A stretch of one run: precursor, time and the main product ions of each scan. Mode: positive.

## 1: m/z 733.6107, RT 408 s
109.8613 7
151.0962 10
164.1042 9
174.0369 9
177.1276 7
179.1216 8
220.1704 7
234.1767 7
263.2253 13
264.1254 9
265.2425 8
280.2197 7
292.2234 11
295.2165 7
304.2230 23
337.2325 24
338.2486 8
339.2376 7
359.2165 12
360.2863 8
375.2573 9
377.2577 7
378.2960 100
378.3554 7
379.3030 28
380.2363 7
386.1584 9
417.2519 7
419.1666 13
421.1947 9
422.2075 9
454.1479 8
458.2588 7
459.2819 8
556.6745 8
731.3024 11

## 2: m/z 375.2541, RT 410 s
120.0814 3
136.0660 3
178.1189 4
179.1283 3
197.0906 4
207.1635 3
222.1439 5
225.1322 3
231.0629 3
234.1845 7
235.1012 3
239.1517 4
246.0847 3
249.2028 4
250.0628 3
260.1628 3
262.2029 4
262.9141 3
263.0980 3
263.1594 3
263.2199 7
278.2061 4
288.1910 4
293.2111 3
303.2164 5
304.2225 100
305.2257 4
319.2544 3
345.2323 3
351.1485 3
355.3569 3
357.1789 3
360.1039 3
360.2869 11
373.1884 6
373.2560 3

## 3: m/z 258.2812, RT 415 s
109.0993 5
113.0617 5
122.9688 6
123.0814 6
127.0769 7
134.9400 6
148.1254 7
149.0716 6
150.1379 6
151.1076 9
163.1457 12
165.1234 7
167.0353 7
174.0292 9
177.1042 7
178.9899 7
181.0514 5
189.1673 7
190.1604 7
199.0824 5
208.9521 5
215.0668 6
217.0826 6
218.0543 8
226.1787 5
228.1676 6
235.0921 5
236.0880 7
236.9420 5
239.0576 5
239.9693 6
240.2746 15
241.1424 7
256.2651 12
256.2986 14
258.2776 100

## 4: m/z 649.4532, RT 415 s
107.0817 4
149.0949 4
155.1068 4
162.1051 4
163.1101 4
165.1014 4
177.1192 4
181.1183 4
207.0979 45
208.1008 13
211.0625 5
257.1064 9
258.1115 3
261.2147 4
268.7063 4
290.3350 4
295.0305 4
319.1975 4
319.2247 9
337.2330 100
338.2376 20
339.2657 4
341.2104 8
353.2069 4
359.2094 4
367.1900 4
369.1606 6
371.2177 5
449.1784 4
507.1676 4
521.2124 4
526.1132 6
595.1438 4
613.0920 4
632.1273 3
649.4465 20

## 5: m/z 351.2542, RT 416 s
62.9066 5
99.0593 5
111.1126 6
140.1405 7
151.0392 6
175.1444 7
188.0323 6
205.0492 5
211.0578 10
219.1727 8
223.1716 7
225.1652 6
229.0735 10
229.1097 8
230.0838 6
239.0977 5
242.1480 6
251.1279 7
257.1118 6
263.1595 9
266.0767 6
289.8029 5
293.2452 6
302.8871 6
305.9287 6
309.0772 6
309.2067 7
310.2701 7
311.2595 8
315.0473 6
331.2901 6
333.2362 25
335.2469 5
348.8810 7
349.1839 10
351.2489 100

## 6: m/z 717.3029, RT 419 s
158.9656 6
226.9458 5
229.0796 6
260.1943 6
276.1901 6
360.2213 6
360.2867 16
362.3014 5
449.1871 6
458.1191 5
479.2311 6
496.8224 5
535.2560 9
564.7678 5
577.2809 6
594.2609 11
596.3247 6
596.9037 6
602.0834 6
615.2282 6
620.2906 6
623.2867 8
624.2957 8
624.3951 5
638.2927 7
643.2453 6
645.7819 6
652.3027 6
654.7704 6
657.2648 9
657.3500 7
658.2746 11
658.5651 5
663.2469 6
698.8076 5
717.2955 100

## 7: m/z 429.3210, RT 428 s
135.0720 9
140.1429 8
149.0839 7
165.0811 7
188.0843 7
194.1235 7
196.0445 9
217.0828 8
219.8983 7
226.9516 7
235.1228 8
289.9251 7
300.8608 7
309.1999 7
319.2299 11
338.9086 7
341.1893 15
342.2069 8
344.0245 9
346.9953 7
351.2457 12
352.2556 10
359.2166 19
360.2177 7
362.8516 14
369.1534 8
380.8973 8
390.8552 7
394.1991 7
395.2352 9
395.3855 9
406.9299 9
417.2569 8
421.2426 10
427.3347 8
429.3202 100

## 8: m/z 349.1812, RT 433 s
97.0980 4
106.0749 4
135.0763 7
155.1071 4
163.1055 7
191.1348 4
193.1153 3
197.0125 4
197.1606 4
220.9323 4
223.1254 4
235.1330 7
237.1474 4
249.1510 3
263.1613 4
269.1731 5
269.9018 4
270.3162 4
271.3203 3
275.1589 5
277.1806 4
279.0652 5
281.1004 4
282.9037 4
285.8791 4
291.1530 5
291.2311 4
303.8924 4
306.1726 3
308.9932 4
309.2158 6
329.1380 4
333.2321 7
334.2491 4
347.2528 6
349.1782 100

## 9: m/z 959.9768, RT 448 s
109.0598 55
227.9513 73
349.1599 49
396.2644 60
536.2141 52
575.2883 51
662.7444 51
697.7082 61
747.8657 47
764.3223 57
777.7908 59
787.7864 60
789.3682 51
798.7119 60
820.4578 51
837.7076 100
847.7727 48
849.1177 53
850.4115 63
852.9266 57
873.7160 47
875.6173 59
879.7803 47
885.6819 49
889.8152 47
897.2581 51
911.2811 48
916.1965 48
930.6030 49

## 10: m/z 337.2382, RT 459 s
109.0223 3
110.0316 7
121.0614 19
123.0681 3
135.0800 3
142.0302 3
151.0334 7
151.0751 3
152.0388 3
165.0886 8
179.0750 3
179.1060 4
193.1182 4
194.1221 4
199.1694 3
206.1307 3
207.0993 3
215.0259 3
219.8744 4
221.1519 6
222.1583 35
223.1388 3
235.1304 7
237.1429 6
251.1632 6
258.2778 3
262.9334 3
263.1600 100
264.1670 16
265.1692 4
277.1837 3
278.1083 3
319.2221 15
320.2261 3
335.1278 3
335.2181 5

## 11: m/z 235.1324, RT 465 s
122.0575 17
135.0496 12
141.9844 10
153.8628 9
177.0911 9
182.1270 9
186.9722 7
191.1318 13
193.0462 10
193.0932 7
194.1345 8
196.1394 10
199.0179 8
203.8824 7
209.9547 13
213.1303 11
227.0567 8
229.9420 8
235.1301 100

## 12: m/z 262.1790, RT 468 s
131.9993 6
142.0864 5
146.0977 5
162.9756 4
163.0722 4
165.0812 6
175.9858 4
176.1522 5
178.9817 5
180.9820 5
197.9693 4
209.0819 5
221.9811 5
238.1601 4
246.0820 4
259.2835 5
259.9570 4
262.1778 100

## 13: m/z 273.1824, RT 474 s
75.9315 7
96.0848 7
123.1120 7
129.0952 8
132.1044 8
153.9863 7
196.1754 8
212.2032 8
212.2247 8
213.2145 7
215.9347 6
225.2160 7
229.2131 14
230.2161 41
231.2234 22
233.9583 6
248.2187 8
251.0491 8
271.1508 8
271.2573 6
273.1798 100

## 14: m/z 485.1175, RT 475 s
72.9760 5
201.0885 7
211.1966 4
231.0721 4
273.1816 4
285.1494 4
374.1181 5
374.8383 5
441.2958 7
450.0691 3
482.2989 6
485.1120 100

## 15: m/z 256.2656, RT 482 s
101.9565 2
102.0923 2
116.1062 2
123.0792 1
123.1168 1
125.1324 1
133.1060 1
141.9938 1
151.1072 1
151.1468 1
165.9055 2
176.0120 1
189.1667 4
197.0237 1
213.1418 2
214.0058 1
214.9185 1
227.1106 1
227.1406 2
229.9328 2
231.0472 1
231.1049 1
232.0200 1
232.9274 2
233.1583 2
237.1811 1
237.2424 1
242.0396 2
254.0761 1
254.2665 1
256.2625 100

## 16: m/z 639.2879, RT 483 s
107.9672 4
135.0581 4
226.9572 9
237.1015 4
263.1176 5
273.1817 5
311.2505 4
362.9235 5
458.8308 6
477.1869 6
478.1985 4
479.1997 5
491.1909 4
491.2218 5
492.2148 4
493.2398 4
494.8457 4
508.2488 4
521.2037 4
521.7491 5
523.1822 4
530.7712 5
534.2179 6
551.2320 7
573.8143 4
575.1214 5
578.2856 4
579.2597 19
580.0674 4
580.2549 14
592.8298 4
607.3106 4
611.2503 5
637.3018 22
637.3938 4
639.2784 100

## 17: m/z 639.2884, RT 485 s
158.9706 11
231.1024 6
292.8979 9
302.1741 6
352.1454 7
399.1859 6
430.9506 7
432.2862 7
451.2058 6
454.8533 8
477.1942 7
491.2131 6
505.2156 6
506.8499 10
522.7817 7
529.8226 6
535.2423 7
541.7870 7
546.8066 6
548.2754 8
548.7911 7
552.3450 6
565.2504 6
566.2967 7
576.9606 7
579.2637 20
580.2646 12
580.7388 8
594.7996 7
597.8130 11
611.2599 10
621.2758 6
630.7725 7
636.3784 12
637.3045 16
639.2800 100

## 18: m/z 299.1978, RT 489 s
109.0972 5
138.1331 5
139.0610 5
149.1299 7
150.1330 6
176.9876 9
181.1558 10
186.1619 7
197.2276 9
200.0749 7
230.9812 6
232.9333 6
237.2173 7
238.2218 6
256.2411 6
257.2369 5
258.2779 5
259.1678 7
275.2545 6
294.1730 6
297.0831 5
297.2446 6
299.1937 100

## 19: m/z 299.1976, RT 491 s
121.1021 5
124.8542 3
135.1134 4
140.1498 5
143.0034 3
149.1358 4
154.9932 3
159.1210 4
169.0503 3
171.1165 6
181.0540 4
199.1581 3
219.2112 8
220.2109 7
226.8675 3
232.9241 4
236.9173 4
237.2164 4
238.2227 7
245.2206 3
251.2002 6
253.1915 3
255.2314 4
255.2701 3
259.2189 4
261.1452 4
274.0999 3
276.1566 3
276.9402 3
279.8835 4
283.1930 4
293.8998 4
299.1942 100

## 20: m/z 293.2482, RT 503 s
102.9961 6
127.1083 6
127.1487 6
137.0592 6
153.0541 6
154.9857 6
158.9632 12
159.0031 7
160.1308 8
178.8913 7
181.1559 8
226.9503 10
227.9693 6
252.1097 5
253.1537 6
263.2338 6
266.0215 5
269.0686 5
271.8771 6
273.2105 8
275.1787 5
291.1156 6
291.1533 24
291.1932 12
293.2445 100

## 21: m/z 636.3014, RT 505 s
226.9496 23
228.0653 13
237.1288 12
281.0702 14
294.9381 14
362.9270 21
419.1923 16
430.9095 15
447.1743 18
448.1844 12
477.2258 13
498.8909 16
519.2402 35
520.2439 27
542.1339 15
547.2270 15
548.2341 21
548.3242 17
549.2427 13
551.2489 15
575.2253 14
576.3195 14
577.2787 32
578.2592 12
578.2923 12
578.8643 13
579.2542 50
580.2636 22
581.2607 18
588.6840 12
603.2701 13
606.3735 13
607.2539 100
608.2550 64
609.2566 27
633.4401 14

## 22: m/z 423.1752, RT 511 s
107.9712 20
158.9624 28
220.9337 23
226.9502 91
235.1317 18
268.1466 21
280.2165 19
287.1938 79
288.1951 21
288.9200 100
293.2484 28
294.2343 24
308.9046 29
310.2068 21
317.8617 18
326.2768 19
340.2320 27
341.9928 18
348.8918 22
353.0530 19
355.1833 39
376.9834 20
377.1496 18
378.2288 17
382.1445 23
382.3253 20
386.2645 32
391.1891 31
400.9050 18
401.1780 37
404.1995 21
420.2344 20
420.3002 19
421.2535 43
421.3270 44
421.4578 24

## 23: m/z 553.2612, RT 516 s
158.9657 3
168.0661 3
220.9325 3
226.9519 5
235.1320 4
261.0202 3
296.1464 4
301.1371 4
322.9748 3
327.1733 3
327.2003 3
330.9137 5
362.9299 3
382.8459 3
388.2586 4
419.1709 3
420.1852 3
431.8395 3
432.8245 3
438.1950 3
448.2809 4
453.6911 4
482.0064 3
485.8199 5
486.8953 5
494.7441 3
507.8228 3
509.3130 4
527.0272 4
528.9801 3
550.5504 3
551.3084 4
553.2549 100

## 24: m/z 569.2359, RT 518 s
150.0648 3
158.9659 4
174.0346 5
211.2052 3
226.9467 9
227.9513 3
271.2769 5
289.1629 3
294.9359 4
303.0846 3
325.2104 3
336.9253 3
341.2133 3
362.2639 3
362.9232 7
363.9251 3
371.2248 3
374.8768 3
384.9124 3
428.8746 3
430.9083 9
431.8474 3
435.1690 2
447.0593 3
500.9165 3
502.3206 3
502.8718 3
503.2422 2
511.3359 4
512.8718 3
534.8369 3
538.8489 3
544.9044 3
547.0391 3
567.2542 2
569.2310 100

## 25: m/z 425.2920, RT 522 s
158.9632 6
200.0273 6
220.9356 7
224.9325 7
240.0745 6
288.9225 14
299.1820 7
305.1570 7
308.8975 6
313.2167 7
339.8693 6
355.1694 5
360.1346 6
362.8820 6
383.2589 7
393.1935 10
394.8199 8
397.9305 6
422.3299 6
423.1689 8
425.2864 100

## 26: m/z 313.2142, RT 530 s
113.0533 82
180.9819 70
184.8880 87
186.9886 65
233.2010 65
237.2548 100
252.2319 93
253.2552 76
256.8949 69
267.0257 85
273.8961 70
275.2714 78
293.0683 70
299.1716 89
303.1852 69
311.2379 54
311.7079 56

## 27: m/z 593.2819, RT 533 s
106.0463 3
135.0535 3
226.9739 3
235.1272 3
241.0500 3
266.2328 3
280.9238 3
284.9076 2
314.2743 4
322.8675 3
369.1725 3
390.8710 3
408.1876 3
417.1228 3
440.1930 2
447.2238 3
448.2177 3
459.2122 2
460.2302 3
474.2511 3
474.8017 3
477.8163 3
505.2263 7
521.3085 3
533.2534 15
534.2521 5
543.7977 4
547.7753 3
548.2785 3
550.2294 2
559.1016 2
561.2545 3
562.3536 3
572.7900 3
591.3787 4
593.2740 100

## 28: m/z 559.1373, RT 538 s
158.9555 2
207.1035 2
223.0675 2
226.9569 4
227.9603 2
245.0992 2
265.1489 2
268.9576 2
277.1785 2
279.9670 2
288.9239 2
290.9289 2
300.1878 2
301.2222 2
301.2854 2
302.2141 2
335.4109 2
352.2498 2
356.9102 2
388.2140 2
389.2079 2
420.8931 2
421.8879 2
434.8554 3
446.8825 2
451.1125 2
463.1381 2
497.1904 2
503.8384 2
526.8212 2
529.6802 2
536.5459 2
554.8642 2
557.0652 2
559.1306 100

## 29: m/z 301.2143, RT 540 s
95.0846 4
104.0776 4
111.0749 4
137.1339 4
139.1410 3
149.1398 4
165.1706 4
173.1526 3
219.2141 4
221.1159 3
223.2222 3
239.2349 8
240.2408 15
241.1508 4
243.1433 3
257.2446 14
258.2505 34
259.2531 8
262.0276 4
275.2570 3
276.2589 12
277.2662 4
280.2103 3
288.1621 3
298.3081 3
301.2100 100

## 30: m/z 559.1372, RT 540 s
163.9757 2
216.9245 2
224.0646 2
225.0668 2
226.0352 2
231.1387 3
268.0121 2
301.2106 100
302.2145 12
302.2641 2
303.2143 5
319.2263 3
559.1304 77

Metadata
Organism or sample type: Cyanobacteria
MS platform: maXis
Preparation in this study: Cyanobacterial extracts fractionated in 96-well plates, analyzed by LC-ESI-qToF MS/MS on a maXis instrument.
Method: LC-ESI-qToF MS/MS, maXis
Title: Cyanobacteria
